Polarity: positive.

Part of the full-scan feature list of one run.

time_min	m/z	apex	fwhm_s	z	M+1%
15.84	581.582	2.3e1	6	-	-
15.84	652.684	2.0e1	6	-	-
15.84	453.801	1.8e1	3	-	-
15.84	555.574	1.8e1	6	-	-
15.84	558.515	1.7e1	5	-	-
15.84	497.492	1.5e1	3	-	-
15.84	523.500	1.5e1	7	-	-
15.84	585.504	8.7e0	4	-	-
15.85	636.646	3.5e1	5	-	-
15.85	604.602	3.4e1	7	-	-
15.85	620.613	3.3e1	5	-	-
15.85	625.647	1.9e1	5	-	-
15.86	580.586	4.3e1	3	-	-
15.86	590.562	4.1e1	8	-	-
15.86	715.197	2.1e1	6	-	-
15.86	140.962	1.9e1	6	-	-
15.86	603.575	1.9e1	6	-	-
15.86	928.258	1.4e1	10	-	-
15.86	641.671	9.1e0	4	-	-
15.86	650.666	3.4e1	5	-	-
15.86	562.544	3.3e1	3	-	-
15.86	648.653	3.1e1	10	-	-
15.86	245.885	2.7e1	6	-	-
15.86	644.611	2.2e1	8	-	-
15.86	623.633	1.8e1	5	-	-
15.86	702.694	1.4e1	4	-	-
15.86	587.535	1.2e1	4	-	-
15.86	157.089	1.0e1	3	-	-
15.86	124.092	7.1e0	7	-	-
15.87	592.587	3.9e1	5	-	-
15.87	284.915	2.7e1	9	-	-
15.87	561.539	2.3e1	5	-	-
15.87	182.188	1.7e1	2	-	-
15.87	100.960	1.1e1	4	-	-
15.87	583.632	1.1e1	4	-	-
15.88	538.539	4.3e1	11	-	-
15.88	630.598	3.2e1	7	-	-
15.88	339.185	1.6e1	5	-	-
15.89	339.354	1.9e1	5	-	-
15.89	553.544	1.7e1	4	-	-
15.89	601.550	1.4e1	5	-	-
15.89	137.967	1.2e1	6	-	-
15.89	929.264	1.0e1	5	-	-
15.90	646.623	2.7e1	5	1	56
15.90	650.648	2.5e1	4	-	-
15.90	704.719	1.3e1	4	-	-
15.91	548.517	2.9e1	4	-	-
15.91	602.583	2.9e1	8	-	-
15.91	663.668	1.9e1	6	-	-
15.91	619.608	1.9e1	4	-	-
15.91	690.698	1.8e1	6	-	-
15.91	715.227	1.3e1	5	-	-
15.91	482.478	1.3e1	4	-	-
15.91	468.439	8.1e0	3	-	-
15.91	564.562	4.4e1	3	1	56
15.91	110.021	1.5e1	7	-	-
15.91	659.649	1.4e1	5	-	-
15.91	165.993	1.4e1	8	-	-
15.91	547.512	8.1e0	3	-	-
15.91	467.454	7.1e0	4	-	-
15.92	927.241	2.0e1	8	-	-
15.92	453.790	1.8e1	4	-	-
15.92	539.551	1.3e1	6	-	-
15.93	594.595	4.3e1	9	-	-
15.93	610.636	2.6e1	6	-	-
15.93	577.561	2.3e1	6	-	-
15.93	534.508	2.1e1	10	-	-
15.93	676.678	2.0e1	3	-	-
15.93	627.562	1.5e1	4	-	-
15.93	702.681	1.5e1	4	-	-
15.93	521.498	1.1e1	4	-	-
15.94	620.609	3.6e1	5	-	-
15.94	616.584	3.1e1	7	-	-
15.94	141.990	3.1e1	5	-	-
15.94	588.563	2.8e1	6	-	-
15.94	625.621	1.4e1	3	-	-
15.94	639.680	1.0e1	4	-	-
15.94	497.485	8.1e0	5	-	-
15.94	215.137	7.1e0	5	-	-
15.95	100.014	2.5e1	14	-	-
15.95	615.577	1.8e1	4	-	-
15.95	395.223	1.5e1	5	-	-
15.95	494.821	1.2e1	4	-	-
15.96	568.579	4.1e1	5	-	-
15.96	562.540	3.9e1	5	-	-
15.96	146.985	3.5e1	24	-	-
15.96	634.628	3.2e1	20	-	-
15.96	600.564	2.1e1	9	-	-
15.96	520.498	1.8e1	4	-	-
15.96	612.633	1.4e1	4	-	-
15.96	229.147	1.0e1	6	-	-
15.96	167.990	8.1e0	10	-	-
15.97	590.577	3.7e1	5	-	-
15.97	632.610	2.8e1	5	-	-
15.97	223.988	2.5e1	4	-	-
15.97	728.712	1.1e1	9	-	-
15.97	550.549	3.5e1	4	-	-
15.97	597.610	1.8e1	4	-	-
15.97	549.532	1.8e1	4	-	-
15.98	619.455	1.3e1	8	-	-
15.98	478.426	8.1e0	4	-	-
15.99	141.988	3.4e1	5	-	-
15.99	536.515	3.1e1	4	-	-
15.99	632.622	3.0e1	3	-	-
15.99	569.588	1.9e1	5	-	-
15.99	642.598	1.9e1	5	-	-
15.99	547.509	1.7e1	4	-	-
15.99	670.629	1.4e1	4	-	-
15.99	715.191	1.4e1	4	-	-
15.99	661.623	1.2e1	6	-	-
15.99	544.486	1.1e1	4	-	-
15.99	102.093	8.8e0	9	-	-
16.00	566.569	5.1e1	5	-	-
16.00	551.532	2.3e1	3	-	-
16.00	678.702	1.9e1	5	-	-
16.00	494.475	1.2e1	5	-	-
16.01	275.277	4.1e1	4	-	-
16.01	332.296	3.5e1	4	-	-
16.01	672.652	1.9e1	4	-	-
16.01	105.960	1.3e1	3	-	-
16.01	643.600	1.3e1	5	-	-
16.01	665.680	1.2e1	3	-	-
16.02	332.302	3.8e1	4	-	-
16.02	524.525	3.0e1	5	-	-
16.02	546.516	2.4e1	4	-	-
16.02	675.679	1.8e1	5	-	-
16.02	928.243	1.4e1	8	-	-
16.02	101.968	9.1e0	5	-	-
16.02	564.557	4.3e1	13	-	-
16.02	648.640	3.5e1	5	-	-
16.02	548.521	3.5e1	6	-	-
16.02	596.619	3.3e1	6	-	-
16.02	638.665	2.1e1	3	-	-
16.02	644.605	1.5e1	4	-	-
16.02	511.492	1.5e1	4	-	-
16.03	200.168	4.3e1	4	-	-
16.03	565.556	3.0e1	6	-	-
16.03	609.608	1.9e1	3	-	-
16.03	539.537	1.9e1	7	-	-
16.03	112.087	1.4e1	4	-	-
16.03	601.544	1.3e1	3	-	-
16.03	514.534	1.2e1	10	-	-
16.04	102.130	3.0e1	9	-	-
16.04	284.911	2.4e1	13	-	-
16.04	589.559	1.8e1	4	-	-
16.04	165.996	1.1e1	3	-	-
16.05	580.590	4.4e1	10	-	-
16.05	662.659	2.9e1	7	-	-
16.05	182.196	2.3e1	6	-	-
16.05	563.539	2.3e1	5	-	-
16.05	103.959	2.3e1	27	-	-
16.05	666.680	1.9e1	6	-	-
16.05	546.511	1.8e1	8	-	-
16.06	604.587	4.2e1	5	-	-
16.06	536.536	3.7e1	5	-	-
16.06	568.580	3.6e1	5	-	-
16.06	596.606	2.6e1	6	-	-
16.06	588.559	2.5e1	3	-	-
16.06	273.178	2.1e1	6	-	-
16.06	549.520	1.5e1	3	-	-
16.06	101.011	1.4e1	5	-	-
16.06	681.691	8.1e0	4	-	-
16.07	592.591	4.4e1	7	-	-
16.07	383.319	2.9e1	3	-	-
16.07	520.488	2.2e1	8	-	-
16.07	577.562	2.1e1	4	-	-
16.07	145.962	1.9e1	4	-	-
16.07	138.982	1.3e1	6	-	-
16.07	511.509	1.3e1	5	-	-
16.07	547.513	1.2e1	3	-	-
16.08	632.616	3.2e1	6	-	-
16.08	624.651	2.6e1	8	-	-
16.08	145.958	2.5e1	10	-	-
16.08	581.589	2.3e1	5	-	-
16.08	570.597	2.1e1	4	-	-
16.08	494.480	1.2e1	4	-	-
16.08	636.645	2.8e1	6	-	-
16.08	141.965	2.8e1	3	-	-
16.08	560.521	1.8e1	4	-	-
16.08	530.462	8.1e0	3	-	-
16.09	146.981	4.2e1	11	-	-
16.09	112.521	2.6e1	4	-	-
16.09	605.572	2.4e1	6	-	-
16.09	101.510	1.6e1	10	-	-
16.09	526.422	8.7e0	3	-	-
16.10	580.578	4.6e1	5	-	-
16.10	676.688	2.8e1	8	-	-
16.10	284.294	2.2e1	3	-	-
16.10	520.474	1.7e1	4	-	-
16.11	538.537	3.7e1	12	-	-
16.11	540.555	3.0e1	11	-	-
16.11	136.024	1.1e1	9	-	-
16.11	518.480	8.3e0	3	-	-
16.12	566.569	4.3e1	5	-	-
16.12	554.573	3.8e1	4	-	-
16.12	539.541	2.4e1	4	-	-
16.12	688.667	2.2e1	5	1	45
16.12	714.680	1.3e1	5	-	-
16.12	282.221	7.2e0	3	-	-
16.13	618.606	3.6e1	8	-	-
16.13	548.526	2.9e1	5	-	-
16.13	551.537	2.3e1	9	-	-
16.13	578.574	4.5e1	4	-	-
16.13	524.527	2.9e1	11	-	-
16.13	525.521	2.2e1	4	-	-
16.13	642.607	1.9e1	5	-	-
16.13	649.660	1.5e1	5	-	-
16.13	546.494	1.5e1	6	-	-
16.14	182.965	3.8e1	5	-	-
16.14	650.670	2.8e1	6	-	-
16.14	560.522	2.5e1	4	-	-
16.14	508.493	1.9e1	5	-	-
16.14	570.607	1.7e1	7	-	-
16.14	112.085	1.2e1	4	-	-
16.14	545.465	9.8e0	5	-	-
16.15	592.585	4.9e1	6	-	-
16.15	250.182	3.4e1	4	-	-
16.15	638.662	2.5e1	6	-	-
16.15	652.658	2.4e1	3	-	-
16.15	535.529	2.4e1	5	-	-
16.15	114.014	1.1e1	5	-	-
16.16	550.533	3.6e1	11	-	-
16.16	510.494	2.6e1	8	-	-
16.16	226.218	2.4e1	4	-	-
16.16	648.644	2.1e1	5	-	-
16.16	240.233	1.9e1	2	-	-
16.16	591.563	1.8e1	4	-	-
16.16	927.266	1.5e1	4	-	-
16.16	506.471	1.2e1	6	-	-
16.16	928.225	7.1e0	6	-	-
16.17	358.316	2.6e1	4	-	-
16.17	556.571	1.9e1	6	-	-
16.17	625.660	1.1e1	4	-	-
16.17	518.476	1.0e1	4	-	-
16.17	113.963	9.1e0	7	-	-
16.18	564.563	3.7e1	5	-	-
16.18	595.603	2.6e1	7	-	-
16.18	324.227	1.1e1	4	-	-
16.18	102.098	7.4e0	4	-	-
16.18	696.715	6.1e0	4	-	-
16.19	574.531	3.0e1	9	-	-
16.19	548.516	2.6e1	5	-	-
16.19	522.515	2.4e1	11	-	-
16.19	575.537	2.2e1	7	-	-
16.19	453.778	1.6e1	4	-	-
16.19	110.022	1.4e1	15	-	-
16.19	284.300	1.3e1	4	-	-
16.19	586.529	1.2e1	2	-	-
16.19	705.704	1.1e1	4	-	-
16.19	671.638	1.0e1	4	-	-
16.19	101.007	9.1e0	5	-	-
16.19	562.548	4.1e1	10	-	-
16.19	243.889	3.8e1	4	-	-
16.19	622.632	3.6e1	16	-	-
16.19	690.686	2.4e1	11	-	-
16.19	301.147	1.3e1	7	-	-
16.20	143.965	4.4e1	11	-	-
16.20	536.526	3.4e1	8	-	-
16.20	140.997	3.1e1	3	-	-
16.20	103.960	2.7e1	10	-	-
16.20	112.519	2.3e1	8	-	-
16.20	245.885	1.8e1	5	-	-
16.21	578.562	4.5e1	3	-	-
16.21	568.583	4.1e1	4	-	-
16.21	604.579	3.0e1	7	-	-
16.21	569.596	1.6e1	3	-	-
16.21	547.510	1.4e1	3	-	-
16.22	606.610	4.3e1	6	-	-
16.22	620.627	3.3e1	5	-	-
16.22	616.584	2.1e1	5	-	-
16.22	532.495	1.5e1	4	-	-
16.23	596.611	3.9e1	9	-	-
16.23	540.540	3.4e1	7	-	-
16.23	646.625	2.7e1	7	-	-
16.23	567.571	2.4e1	3	-	-
16.23	521.496	1.9e1	6	-	-
16.23	100.011	1.7e1	6	-	-
16.23	399.303	1.4e1	7	-	-
16.23	105.956	1.2e1	4	-	-
16.24	554.560	3.9e1	11	-	-
16.24	594.593	3.9e1	5	-	-
16.24	576.548	2.9e1	5	-	-
16.24	628.581	1.8e1	6	-	-
16.24	560.522	1.6e1	11	-	-
16.24	525.527	1.5e1	7	-	-
16.24	480.460	1.3e1	5	-	-
16.24	618.607	3.2e1	4	-	-
16.24	157.087	1.3e1	11	-	-
16.25	406.336	2.1e1	6	-	-
16.25	656.626	1.8e1	5	-	-
16.25	508.494	1.7e1	5	-	-
16.25	136.023	1.6e1	6	-	-
16.25	513.530	1.0e1	4	-	-
16.26	139.991	5.0e1	12	-	-
16.26	566.563	4.5e1	7	-	-
16.26	640.689	8.1e0	4	-	-
16.27	648.637	2.5e1	6	-	-
16.27	553.555	2.3e1	4	-	-
16.27	182.193	2.3e1	7	-	-
16.27	482.476	1.3e1	5	-	-
16.28	554.575	3.1e1	4	-	-
16.28	548.521	3.1e1	2	-	-
16.28	105.960	1.9e1	3	-	-
16.28	565.554	1.7e1	3	-	-
16.28	587.558	1.1e1	5	-	-
16.28	485.379	1.0e1	4	-	-
16.29	632.619	2.7e1	6	-	-
16.29	140.996	2.7e1	9	-	-
16.29	563.544	1.9e1	4	-	-
16.29	510.506	1.9e1	11	-	-
16.29	556.593	1.2e1	8	-	-
16.29	558.494	1.1e1	4	-	-
16.30	538.529	3.4e1	8	-	-
16.30	575.520	1.5e1	5	-	-
16.30	583.612	1.0e1	3	-	-
16.30	657.636	1.0e1	4	-	-
16.30	634.638	3.4e1	9	-	-
16.30	644.634	2.1e1	4	-	-
16.30	498.507	1.8e1	8	-	-
16.30	145.956	1.7e1	6	-	-
16.30	170.101	1.5e1	5	-	-
16.30	710.656	1.4e1	4	-	-
16.30	732.732	1.1e1	2	-	-
16.30	715.194	8.1e0	5	-	-
16.31	521.509	1.1e1	6	-	-
16.32	636.642	2.8e1	13	-	-
16.32	607.597	2.5e1	4	-	-
16.32	638.649	2.2e1	5	-	-
16.33	618.600	3.1e1	20	-	-
16.33	593.597	2.4e1	5	-	-
16.33	609.623	2.2e1	4	-	-
16.33	494.817	1.6e1	4	-	-
16.33	619.446	9.5e0	3	-	-
16.33	712.661	8.1e0	4	-	-
16.34	616.593	2.7e1	5	-	-
16.34	574.525	2.3e1	5	-	-
16.34	100.014	1.6e1	6	-	-
16.34	675.679	1.3e1	4	-	-
16.34	547.498	1.3e1	14	-	-
16.34	149.023	1.2e1	5	-	-
16.34	599.520	1.1e1	5	-	-
16.34	171.148	8.1e0	4	-	-
16.34	507.465	8.1e0	4	-	-
16.35	608.611	3.5e1	5	-	-
16.35	658.630	2.1e1	6	-	-
16.35	534.517	1.5e1	4	-	-
16.35	667.634	1.4e1	6	-	-
16.35	527.524	9.1e0	5	-	-
16.35	594.601	4.5e1	15	1	42
16.35	604.586	3.9e1	7	-	-
16.35	554.571	3.4e1	5	-	-
16.35	551.539	1.9e1	4	-	-
16.36	540.553	2.8e1	6	-	-
16.36	182.969	2.7e1	7	-	-
16.36	644.625	2.0e1	5	-	-
16.36	546.499	1.6e1	4	-	-
16.36	228.206	7.1e0	5	-	-
16.37	111.523	2.4e1	5	-	-
16.37	664.687	2.3e1	5	-	-
16.37	563.525	1.9e1	10	-	-
16.37	539.535	1.7e1	3	-	-
16.37	443.341	1.4e1	6	-	-
16.37	927.236	1.3e1	6	-	-
16.37	881.626	9.1e0	4	-	-
16.38	273.176	3.0e1	10	-	-
16.38	677.670	1.3e1	6	-	-
16.38	597.505	1.1e1	3	-	-
16.39	243.890	3.2e1	18	-	-
16.39	141.987	2.3e1	6	-	-
16.39	610.633	2.2e1	7	-	-
16.39	101.506	7.1e0	4	-	-
16.40	552.549	4.0e1	8	-	-
16.40	146.985	3.8e1	21	-	-
16.40	648.644	2.5e1	6	-	-
16.40	586.532	1.5e1	4	-	-
16.40	682.651	1.1e1	9	-	-
16.41	592.585	4.7e1	5	-	-
16.41	634.628	2.8e1	11	-	-
16.41	662.665	2.4e1	4	-	-
16.41	522.505	2.1e1	7	-	-
16.41	665.643	1.6e1	3	-	-
16.41	614.553	1.6e1	7	-	-
16.41	637.661	1.5e1	5	-	-
16.41	564.552	3.8e1	16	-	-
16.41	578.566	3.4e1	9	-	-
16.41	622.648	3.2e1	4	-	-
16.41	638.207	1.6e1	6	-	-
16.41	658.631	1.5e1	6	-	-
16.42	630.604	2.6e1	12	-	-
16.42	576.560	2.5e1	10	-	-
16.42	624.198	2.3e1	5	-	-
16.43	611.196	5.1e1	5	-	-
16.43	638.654	1.9e1	3	-	-
16.44	612.192	3.5e1	8	1	51
16.44	664.672	2.5e1	5	-	-
16.44	619.603	2.0e1	6	-	-
16.44	666.666	1.6e1	4	-	-
16.44	654.615	1.5e1	5	-	-
16.44	407.340	8.1e0	3	-	-
16.44	730.709	8.1e0	6	-	-
